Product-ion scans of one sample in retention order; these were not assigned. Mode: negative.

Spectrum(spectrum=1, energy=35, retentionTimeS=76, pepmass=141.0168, mass_to_charge=[54.986, 59.014, 68.914, 122.996], int=[11, 1000, 11, 12])

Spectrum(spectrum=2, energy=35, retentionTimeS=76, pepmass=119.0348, mass_to_charge=[59.014], int=[1000])

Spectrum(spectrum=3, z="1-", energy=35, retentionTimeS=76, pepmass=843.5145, mass_to_charge=[78.958, 152.995, 194.797, 236.991, 253.217, 254.220, 255.233, 281.249, 305.172, 390.674, 391.226, 409.235, 507.365, 645.448], int=[233, 375, 71, 69, 487, 102, 1000, 157, 69, 73, 192, 108, 72, 568])

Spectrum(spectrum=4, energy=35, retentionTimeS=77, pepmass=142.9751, mass_to_charge=[50.053, 59.014, 80.916], int=[24, 1000, 35])

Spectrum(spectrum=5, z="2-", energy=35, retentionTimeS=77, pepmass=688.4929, mass_to_charge=[78.959, 140.011, 196.038, 227.201, 253.217, 254.220, 255.233, 256.236, 452.278, 688.491], int=[14, 30, 21, 12, 1000, 61, 340, 11, 33, 367])

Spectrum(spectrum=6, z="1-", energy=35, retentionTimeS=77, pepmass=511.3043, mass_to_charge=[61.988, 86.948, 135.045, 152.995, 179.034, 283.265, 316.872, 348.160, 413.786, 425.728, 473.205, 475.159, 506.466, 511.298], int=[283, 201, 489, 761, 613, 1000, 206, 229, 238, 254, 208, 236, 213, 759])

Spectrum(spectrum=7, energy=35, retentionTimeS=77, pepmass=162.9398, mass_to_charge=[58.912, 119.050, 135.127, 149.975, 149.984, 150.000, 150.008, 150.017], int=[167, 1000, 160, 192, 224, 202, 196, 225])

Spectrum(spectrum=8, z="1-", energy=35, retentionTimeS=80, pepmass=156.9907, mass_to_charge=[59.014], int=[1000])

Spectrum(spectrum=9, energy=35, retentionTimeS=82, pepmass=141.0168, mass_to_charge=[59.014, 78.918], int=[1000, 20])

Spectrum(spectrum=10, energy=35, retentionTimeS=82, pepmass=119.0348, mass_to_charge=[59.014], int=[1000])

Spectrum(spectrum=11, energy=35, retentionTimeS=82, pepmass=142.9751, mass_to_charge=[59.014, 80.916, 99.045], int=[1000, 37, 12])

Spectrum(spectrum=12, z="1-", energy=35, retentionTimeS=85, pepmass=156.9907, mass_to_charge=[59.014], int=[1000])

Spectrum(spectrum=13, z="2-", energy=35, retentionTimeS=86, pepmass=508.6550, mass_to_charge=[78.959, 96.969, 108.901, 110.899, 134.047, 158.925, 173.557, 211.001, 281.248, 339.078, 357.089, 382.549, 408.010, 686.141], int=[1000, 71, 78, 83, 326, 70, 74, 69, 120, 134, 75, 292, 82, 97])

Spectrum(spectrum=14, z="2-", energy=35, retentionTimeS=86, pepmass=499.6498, mass_to_charge=[78.959, 134.047, 158.925, 211.001, 272.957, 315.021, 339.078, 357.088, 382.550, 383.050, 408.011, 419.045, 499.649, 686.141], int=[1000, 333, 114, 48, 57, 81, 129, 85, 261, 46, 48, 67, 66, 126])

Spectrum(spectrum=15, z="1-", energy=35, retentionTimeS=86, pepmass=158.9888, mass_to_charge=[57.034, 59.014, 60.017, 61.018, 99.925, 114.949, 116.928, 125.163, 140.113, 149.981, 149.988, 150.002, 150.009, 150.016], int=[15, 1000, 23, 59, 45, 27, 131, 12, 12, 15, 16, 15, 18, 16])

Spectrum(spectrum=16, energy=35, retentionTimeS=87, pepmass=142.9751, mass_to_charge=[59.014, 80.916], int=[1000, 23])

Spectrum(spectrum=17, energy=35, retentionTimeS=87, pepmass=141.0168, mass_to_charge=[59.014, 78.918], int=[1000, 18])

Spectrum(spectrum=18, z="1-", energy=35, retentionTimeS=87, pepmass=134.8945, mass_to_charge=[99.925, 107.050, 134.894], int=[374, 52, 1000])

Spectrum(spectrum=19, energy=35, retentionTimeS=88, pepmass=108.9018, mass_to_charge=[51.319, 55.630, 56.557, 75.435, 93.118, 95.198, 95.588], int=[791, 769, 1000, 816, 792, 817, 927])

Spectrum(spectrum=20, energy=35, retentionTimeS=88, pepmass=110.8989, mass_to_charge=[50.012, 50.047, 55.031], int=[830, 1000, 901])

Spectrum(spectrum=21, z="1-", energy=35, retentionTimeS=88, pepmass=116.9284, mass_to_charge=[59.013, 71.050, 99.099, 99.925, 116.928], int=[62, 35, 16, 1000, 804])

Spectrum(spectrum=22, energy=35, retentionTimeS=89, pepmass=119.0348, mass_to_charge=[59.014], int=[1000])

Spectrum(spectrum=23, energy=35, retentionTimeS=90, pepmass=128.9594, mass_to_charge=[51.950, 62.066, 74.893, 81.037, 95.061, 98.904, 111.045, 115.887], int=[807, 776, 950, 858, 871, 807, 1000, 842])

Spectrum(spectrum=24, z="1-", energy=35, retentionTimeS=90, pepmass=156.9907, mass_to_charge=[59.014], int=[1000])

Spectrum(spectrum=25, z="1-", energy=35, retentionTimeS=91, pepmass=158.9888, mass_to_charge=[59.014, 60.017, 61.018, 99.925, 111.027, 114.949, 116.928, 129.030], int=[1000, 32, 41, 38, 16, 18, 111, 14])

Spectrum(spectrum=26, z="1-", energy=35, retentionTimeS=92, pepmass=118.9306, mass_to_charge=[59.014], int=[1000])

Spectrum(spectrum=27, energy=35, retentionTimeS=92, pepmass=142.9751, mass_to_charge=[52.020, 59.014, 60.017, 123.857], int=[14, 1000, 14, 14])

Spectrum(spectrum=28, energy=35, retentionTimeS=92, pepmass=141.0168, mass_to_charge=[59.014], int=[1000])

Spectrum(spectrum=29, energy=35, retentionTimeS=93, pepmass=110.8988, mass_to_charge=[54.795, 63.626, 70.465, 79.510, 81.435, 86.393, 95.343, 98.467, 110.898], int=[440, 491, 476, 486, 496, 484, 479, 487, 1000])

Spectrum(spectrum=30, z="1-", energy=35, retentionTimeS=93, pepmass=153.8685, mass_to_charge=[54.959, 86.905, 139.969, 153.868], int=[74, 68, 79, 1000])

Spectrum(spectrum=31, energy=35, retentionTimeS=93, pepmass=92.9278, mass_to_charge=[54.045, 65.014, 65.998, 78.892, 90.088, 92.927], int=[533, 964, 468, 442, 417, 1000])

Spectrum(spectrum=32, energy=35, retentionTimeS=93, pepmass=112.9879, mass_to_charge=[51.508, 56.388, 59.547, 60.297, 63.396, 68.995, 69.974, 74.767, 81.485, 90.891, 94.808], int=[738, 783, 780, 819, 895, 1000, 786, 931, 870, 844, 893])

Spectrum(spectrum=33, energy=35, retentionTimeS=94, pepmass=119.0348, mass_to_charge=[59.014], int=[1000])

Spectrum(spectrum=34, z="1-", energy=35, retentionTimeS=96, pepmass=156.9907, mass_to_charge=[59.014, 69.034], int=[1000, 10])

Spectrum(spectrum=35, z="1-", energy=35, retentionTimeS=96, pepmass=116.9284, mass_to_charge=[59.013, 61.923, 99.925, 116.928], int=[75, 21, 1000, 735])

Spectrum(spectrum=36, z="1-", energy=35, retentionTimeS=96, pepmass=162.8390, mass_to_charge=[51.101, 59.888, 68.794, 72.724, 74.821, 101.986, 103.350, 114.818, 162.838], int=[59, 59, 57, 59, 53, 58, 59, 58, 1000])

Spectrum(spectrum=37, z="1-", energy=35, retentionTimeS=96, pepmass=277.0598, mass_to_charge=[74.987, 79.924, 91.075, 108.901, 125.036, 138.124, 219.176], int=[563, 555, 605, 1000, 771, 700, 600])

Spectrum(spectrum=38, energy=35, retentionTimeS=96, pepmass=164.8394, mass_to_charge=[66.989, 101.105, 113.936, 158.046, 164.837], int=[192, 197, 182, 223, 1000])

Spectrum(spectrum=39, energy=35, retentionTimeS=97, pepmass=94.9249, mass_to_charge=[67.030, 79.957, 94.924], int=[316, 705, 1000])

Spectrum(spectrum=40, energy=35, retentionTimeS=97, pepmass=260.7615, mass_to_charge=[108.902, 110.899, 112.896, 143.968], int=[377, 1000, 193, 66])

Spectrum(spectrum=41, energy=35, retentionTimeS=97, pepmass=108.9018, mass_to_charge=[50.581, 59.251, 59.656, 62.595, 68.907, 81.378, 83.274, 88.270, 108.902], int=[175, 164, 168, 170, 183, 159, 145, 165, 1000])

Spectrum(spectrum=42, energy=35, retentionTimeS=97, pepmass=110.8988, mass_to_charge=[54.105, 57.657, 62.726, 64.637, 82.272, 84.444, 110.899], int=[215, 246, 275, 253, 230, 272, 1000])

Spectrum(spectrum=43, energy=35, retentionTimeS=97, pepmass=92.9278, mass_to_charge=[50.985, 59.013, 62.935, 67.011, 92.927], int=[303, 405, 322, 333, 1000])

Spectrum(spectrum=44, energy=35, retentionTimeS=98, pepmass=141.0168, mass_to_charge=[59.014, 62.942, 70.946, 83.049, 98.972, 113.993], int=[1000, 19, 26, 16, 20, 20])

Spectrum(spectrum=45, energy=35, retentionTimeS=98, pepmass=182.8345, mass_to_charge=[58.254, 60.347, 61.520, 65.426, 70.719, 72.568, 79.571, 100.405, 107.188, 108.902, 111.968, 139.766, 180.986], int=[62, 53, 53, 51, 56, 65, 57, 54, 49, 1000, 63, 58, 57])

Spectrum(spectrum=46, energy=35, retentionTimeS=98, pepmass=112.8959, mass_to_charge=[50.169, 67.154, 68.995, 86.096, 101.224, 109.160], int=[359, 351, 1000, 413, 352, 347])

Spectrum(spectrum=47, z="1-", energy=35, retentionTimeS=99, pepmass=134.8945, mass_to_charge=[59.013, 97.931, 99.925, 134.894], int=[9, 7, 385, 1000])

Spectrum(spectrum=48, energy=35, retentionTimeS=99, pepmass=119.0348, mass_to_charge=[59.014], int=[1000])

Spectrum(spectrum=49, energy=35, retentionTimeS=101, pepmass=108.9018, mass_to_charge=[66.454, 71.835, 82.776, 84.585, 87.849, 96.126, 106.938, 107.223, 108.901], int=[140, 142, 139, 130, 132, 143, 139, 126, 1000])

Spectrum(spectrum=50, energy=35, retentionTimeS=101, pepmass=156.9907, mass_to_charge=[59.014, 69.034], int=[1000, 34])

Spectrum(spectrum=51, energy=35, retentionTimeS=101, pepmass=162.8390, mass_to_charge=[57.926, 58.042, 64.034, 79.908, 116.067, 162.838], int=[115, 102, 112, 103, 133, 1000])

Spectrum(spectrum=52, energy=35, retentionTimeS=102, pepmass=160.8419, mass_to_charge=[71.014, 99.008, 116.928, 160.842], int=[856, 1000, 166, 843])

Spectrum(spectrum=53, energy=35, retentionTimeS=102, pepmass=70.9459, mass_to_charge=[51.133, 51.875, 52.146, 52.761, 55.028, 58.053, 58.061, 59.908], int=[993, 867, 851, 1000, 893, 849, 965, 825])

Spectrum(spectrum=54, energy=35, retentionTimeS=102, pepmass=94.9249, mass_to_charge=[50.029, 70.953, 79.957, 94.925], int=[483, 559, 918, 1000])

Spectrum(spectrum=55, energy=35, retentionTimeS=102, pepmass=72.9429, mass_to_charge=[51.312, 58.776, 60.341, 61.079, 71.275], int=[835, 1000, 832, 990, 986])

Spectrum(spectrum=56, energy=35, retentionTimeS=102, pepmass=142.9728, mass_to_charge=[59.014, 72.943, 87.006, 99.046, 132.981], int=[1000, 164, 151, 131, 154])

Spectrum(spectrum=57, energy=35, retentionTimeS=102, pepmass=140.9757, mass_to_charge=[59.014, 61.671, 65.274, 68.118, 70.946, 88.193, 136.919], int=[1000, 28, 25, 27, 36, 28, 28])

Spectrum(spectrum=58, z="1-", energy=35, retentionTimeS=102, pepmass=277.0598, mass_to_charge=[50.646, 60.820, 84.395, 149.988, 150.043, 152.500, 214.979], int=[923, 913, 887, 938, 1000, 765, 809])

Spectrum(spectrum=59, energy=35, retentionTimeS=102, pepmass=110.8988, mass_to_charge=[57.340, 58.864, 69.047, 101.683, 110.899], int=[206, 176, 190, 223, 1000])

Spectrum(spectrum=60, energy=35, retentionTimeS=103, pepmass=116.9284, mass_to_charge=[59.013, 99.925, 104.898, 116.928], int=[155, 1000, 43, 761])

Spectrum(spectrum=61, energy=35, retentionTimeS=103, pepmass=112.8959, mass_to_charge=[66.884, 68.995, 72.078, 91.048, 105.067, 112.896], int=[544, 1000, 542, 610, 677, 704])

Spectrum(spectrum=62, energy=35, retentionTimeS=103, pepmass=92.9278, mass_to_charge=[61.010, 65.014, 65.901, 82.946, 86.000, 92.928], int=[584, 719, 593, 577, 552, 1000])

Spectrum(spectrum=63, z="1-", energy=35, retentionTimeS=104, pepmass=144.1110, mass_to_charge=[61.032, 100.003, 123.992, 144.111], int=[316, 1000, 269, 666])

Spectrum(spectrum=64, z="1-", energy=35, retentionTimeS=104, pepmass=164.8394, mass_to_charge=[63.410, 66.253, 73.536, 80.147, 87.237, 95.537, 98.202, 121.029, 164.837], int=[306, 370, 334, 384, 312, 316, 290, 350, 1000])

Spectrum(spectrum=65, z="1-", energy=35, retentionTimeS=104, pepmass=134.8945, mass_to_charge=[59.013, 68.053, 79.968, 99.925, 119.846, 134.894], int=[11, 8, 7, 437, 8, 1000])

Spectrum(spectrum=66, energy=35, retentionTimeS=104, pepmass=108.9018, mass_to_charge=[51.047, 92.698, 97.671, 108.901], int=[182, 188, 159, 1000])

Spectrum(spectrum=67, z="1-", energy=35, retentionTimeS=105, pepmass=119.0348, mass_to_charge=[59.014], int=[1000])

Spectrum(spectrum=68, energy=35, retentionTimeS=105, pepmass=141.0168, mass_to_charge=[52.658, 58.680, 59.014, 68.827, 70.946, 71.052, 84.403, 98.806, 111.601, 137.447], int=[40, 48, 1000, 42, 78, 35, 44, 45, 44, 36])

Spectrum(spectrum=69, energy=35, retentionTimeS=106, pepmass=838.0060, mass_to_charge=[70.946, 72.943, 87.972, 140.975, 142.972, 144.970, 193.979, 436.486, 437.487, 462.988, 463.989, 480.655, 481.322, 481.988], int=[815, 543, 549, 840, 1000, 596, 613, 519, 522, 540, 773, 562, 732, 565])

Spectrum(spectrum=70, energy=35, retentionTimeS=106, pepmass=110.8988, mass_to_charge=[70.674, 76.714, 79.180, 81.541, 85.981, 110.898], int=[246, 231, 217, 254, 236, 1000])

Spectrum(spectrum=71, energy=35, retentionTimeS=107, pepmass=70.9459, mass_to_charge=[50.146, 54.125, 61.241], int=[955, 989, 1000])

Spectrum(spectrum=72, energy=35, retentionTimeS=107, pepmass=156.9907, mass_to_charge=[59.014, 69.034, 114.934], int=[1000, 47, 13])

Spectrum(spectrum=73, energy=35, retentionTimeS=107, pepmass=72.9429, mass_to_charge=[56.382, 56.795, 58.642, 62.485, 66.301], int=[838, 1000, 977, 895, 960])

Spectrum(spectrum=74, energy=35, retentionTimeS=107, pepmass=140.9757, mass_to_charge=[53.430, 56.274, 57.225, 59.014, 60.637, 68.805, 70.946, 111.336, 116.821], int=[41, 41, 40, 1000, 42, 40, 93, 44, 47])

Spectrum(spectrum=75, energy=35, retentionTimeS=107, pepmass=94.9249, mass_to_charge=[50.048, 59.013, 86.092, 94.924], int=[625, 808, 667, 1000])

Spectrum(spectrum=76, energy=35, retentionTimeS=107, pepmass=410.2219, mass_to_charge=[70.946, 72.943, 87.972, 89.969, 91.966, 99.019, 110.899, 125.946, 140.975, 142.972, 144.969, 169.840, 195.975, 204.213], int=[788, 606, 639, 613, 222, 196, 295, 542, 795, 1000, 425, 214, 478, 251])

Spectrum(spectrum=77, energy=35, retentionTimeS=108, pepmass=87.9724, mass_to_charge=[57.213, 72.010, 74.086], int=[914, 1000, 977])

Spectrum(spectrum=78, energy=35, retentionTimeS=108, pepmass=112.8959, mass_to_charge=[68.995, 69.935, 101.115, 110.910], int=[1000, 296, 274, 301])

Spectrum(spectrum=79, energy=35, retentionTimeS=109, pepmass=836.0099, mass_to_charge=[70.946, 87.972, 123.949, 125.946, 140.975, 142.972, 193.978, 195.976, 407.989, 435.488, 444.656, 462.989, 480.656, 481.322], int=[936, 543, 402, 323, 1000, 675, 473, 510, 416, 421, 463, 519, 591, 452])

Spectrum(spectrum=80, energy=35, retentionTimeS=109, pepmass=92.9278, mass_to_charge=[52.920, 59.013, 61.049, 92.928], int=[477, 604, 439, 1000])

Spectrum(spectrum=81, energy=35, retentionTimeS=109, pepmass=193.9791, mass_to_charge=[53.241, 54.262, 55.776, 56.269, 60.575, 61.377, 66.476, 70.946, 80.475, 85.840, 87.972, 125.251, 177.276, 192.015], int=[77, 74, 90, 76, 88, 91, 77, 1000, 108, 86, 164, 84, 86, 87])

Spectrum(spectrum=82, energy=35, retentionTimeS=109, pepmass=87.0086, mass_to_charge=[60.623, 64.039, 67.152, 68.978, 73.184, 78.529], int=[789, 768, 840, 792, 852, 1000])

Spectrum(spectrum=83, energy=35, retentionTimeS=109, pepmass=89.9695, mass_to_charge=[55.780, 56.611, 57.432, 58.074, 70.572, 80.158], int=[1000, 905, 877, 865, 946, 955])

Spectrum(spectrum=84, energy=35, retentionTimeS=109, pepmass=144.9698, mass_to_charge=[57.993, 66.980, 99.049, 129.042], int=[1000, 957, 947, 810])

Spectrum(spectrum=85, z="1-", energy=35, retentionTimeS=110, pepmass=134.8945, mass_to_charge=[59.013, 59.894, 97.931, 99.925, 107.050, 134.894], int=[20, 9, 11, 405, 13, 1000])

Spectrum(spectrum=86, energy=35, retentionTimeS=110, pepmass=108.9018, mass_to_charge=[69.971, 74.716, 76.482, 108.902], int=[163, 143, 144, 1000])

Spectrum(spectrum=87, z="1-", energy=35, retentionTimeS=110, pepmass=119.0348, mass_to_charge=[59.014], int=[1000])

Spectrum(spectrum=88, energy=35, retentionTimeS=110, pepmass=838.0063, mass_to_charge=[70.946, 72.943, 87.972, 125.946, 140.976, 142.973, 193.979, 195.975, 409.984, 436.487, 462.989, 481.322, 481.988, 498.990], int=[944, 567, 1000, 453, 788, 992, 431, 582, 535, 435, 734, 614, 455, 490])

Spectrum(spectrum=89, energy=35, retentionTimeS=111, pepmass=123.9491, mass_to_charge=[54.148, 60.661, 63.981, 65.230, 67.809, 78.175, 80.828, 84.500, 84.701, 95.772], int=[860, 1000, 990, 920, 979, 922, 930, 906, 949, 922])

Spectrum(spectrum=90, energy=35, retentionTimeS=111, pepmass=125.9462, mass_to_charge=[53.401, 55.695, 59.661, 61.527, 63.294, 67.258, 68.603, 68.921, 68.995, 69.618, 76.282, 81.229, 115.324], int=[472, 603, 487, 556, 537, 476, 484, 468, 1000, 465, 531, 529, 502])

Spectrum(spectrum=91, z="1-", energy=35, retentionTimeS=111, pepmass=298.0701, mass_to_charge=[53.903, 69.033, 72.069, 137.979, 139.053, 189.107, 282.222], int=[1000, 885, 858, 728, 835, 766, 841])

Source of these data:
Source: Vibrio cholerae
MS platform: Thermo Fusion Orbitrap
This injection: method: hilic neg; genotype: wild type; material: bacterial cells; strain: N16961 background; sample source: Bacterial origin
Dataset: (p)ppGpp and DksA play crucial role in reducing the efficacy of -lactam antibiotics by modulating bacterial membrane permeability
